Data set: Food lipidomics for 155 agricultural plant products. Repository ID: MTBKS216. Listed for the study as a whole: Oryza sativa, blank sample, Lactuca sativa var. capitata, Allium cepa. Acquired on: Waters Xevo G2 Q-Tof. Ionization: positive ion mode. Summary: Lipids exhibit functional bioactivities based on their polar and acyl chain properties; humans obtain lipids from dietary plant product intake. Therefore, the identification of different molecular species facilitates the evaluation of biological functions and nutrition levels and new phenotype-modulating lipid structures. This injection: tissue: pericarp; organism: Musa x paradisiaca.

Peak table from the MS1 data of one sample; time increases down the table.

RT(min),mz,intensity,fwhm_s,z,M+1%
8.72,207.164,3.3e2,13,-,-
8.72,215.182,3.3e2,18,-,-
8.72,159.118,3.1e2,59,-,-
8.75,733.660,1.3e3,14,-,-
8.75,695.458,6.0e2,13,-,-
8.78,392.283,6.0e2,32,-,-
8.78,125.108,3.4e2,22,-,-
8.80,392.288,7.8e2,17,-,-
8.80,139.122,6.9e2,9,-,-
8.80,929.815,6.2e2,6,-,-
8.82,965.825,1.7e3,6,-,-
8.82,731.635,1.6e3,6,-,-
8.82,964.806,1.5e3,14,-,-
8.82,545.495,1.5e3,12,-,-
8.82,296.258,1.2e3,7,-,-
8.82,967.842,4.6e2,6,-,-
8.84,888.803,1.4e3,6,-,-
8.84,190.960,8.5e2,16,-,-
8.84,427.374,5.5e2,12,-,-
8.88,179.177,1.3e3,20,-,-
8.88,917.832,6.8e2,10,-,-
8.88,241.194,3.9e2,10,-,-
8.88,111.093,3.7e2,39,-,-
8.92,391.284,1.8e3,43,-,-
8.92,137.133,1.8e3,11,-,-
8.92,178.169,1.4e3,10,-,-
8.92,246.230,1.2e3,9,-,-
8.92,194.201,1.1e3,11,-,-
8.92,173.131,1.0e3,10,-,-
8.92,215.179,9.3e2,9,-,-
8.92,340.308,9.1e2,12,-,-
8.92,147.117,8.6e2,20,-,-
8.92,838.794,7.8e2,16,-,-
8.92,301.291,5.9e2,13,-,-
8.92,125.132,5.6e2,18,-,-
8.92,150.133,5.2e2,8,-,-
8.92,151.122,5.2e2,12,-,-
8.92,260.246,4.0e2,16,-,-
8.95,954.842,1.2e3,14,-,-
8.95,261.256,5.1e2,15,-,-
8.95,689.496,3.9e2,26,-,-
8.95,119.085,3.7e2,23,-,-
8.99,734.693,1.0e3,22,-,-
8.99,712.498,7.5e2,12,-,-
9.01,735.682,8.4e2,19,1,43
9.01,716.523,4.8e2,11,-,-
9.04,381.353,1.5e3,16,-,-
9.04,190.957,1.1e3,28,-,-
9.04,758.573,3.8e2,19,-,-
9.04,1369.229,3.6e2,7,-,-
9.08,201.167,1.0e3,32,-,-
9.08,169.134,9.9e2,48,-,-
9.08,164.149,4.9e2,16,-,-
9.12,187.149,1.6e3,12,-,-
9.12,763.712,1.3e3,10,-,-
9.12,714.695,1.2e3,8,-,-
9.12,734.671,1.2e3,10,-,-
9.12,739.714,1.0e3,12,-,-
9.12,301.282,8.4e2,37,-,-
9.12,810.727,3.8e2,8,-,-
9.12,714.514,3.4e2,19,-,-
9.15,367.334,1.7e3,20,-,-
9.15,929.849,1.2e3,12,-,-
9.15,207.211,9.6e2,20,-,-
9.15,167.034,6.8e2,77,-,-
9.15,688.506,5.4e2,9,-,-
9.15,125.136,5.0e2,19,-,-
9.15,281.247,4.2e2,12,-,-
9.17,741.591,1.1e3,9,-,-
9.17,890.812,6.8e2,9,-,-
9.20,852.789,1.3e3,7,-,-
9.20,824.751,6.8e2,18,-,-
9.20,575.497,6.5e2,19,-,-
9.20,749.681,5.5e2,16,-,-
9.20,992.839,4.1e2,12,-,-
9.23,261.259,7.7e2,21,-,-
9.23,275.267,3.8e2,12,-,-
9.27,923.869,1.5e3,9,-,-
9.27,111.118,5.8e2,49,-,-
9.30,147.119,1.7e3,10,-,-
9.30,179.180,1.5e3,14,-,-
9.30,201.164,1.5e3,30,-,-
9.30,173.134,1.4e3,16,-,-
9.30,269.226,1.2e3,12,-,-
9.30,799.530,1.0e3,11,-,-
9.30,165.164,9.6e2,29,-,-
9.30,947.884,6.6e2,12,-,-
9.30,1331.024,5.1e2,11,-,-
9.30,260.249,5.0e2,14,-,-
9.30,119.087,4.9e2,17,-,-
9.34,215.181,1.4e3,33,-,-
9.34,1383.287,1.2e3,12,-,-
9.34,188.958,1.1e3,28,-,-
9.34,948.869,9.6e2,12,-,-
9.34,151.148,9.3e2,10,-,-
9.34,136.118,6.2e2,14,-,-
9.34,1382.233,4.9e2,15,-,-
9.34,105.072,4.1e2,9,-,-
9.38,1378.249,1.5e3,7,-,-
9.41,990.937,1.4e3,6,-,-
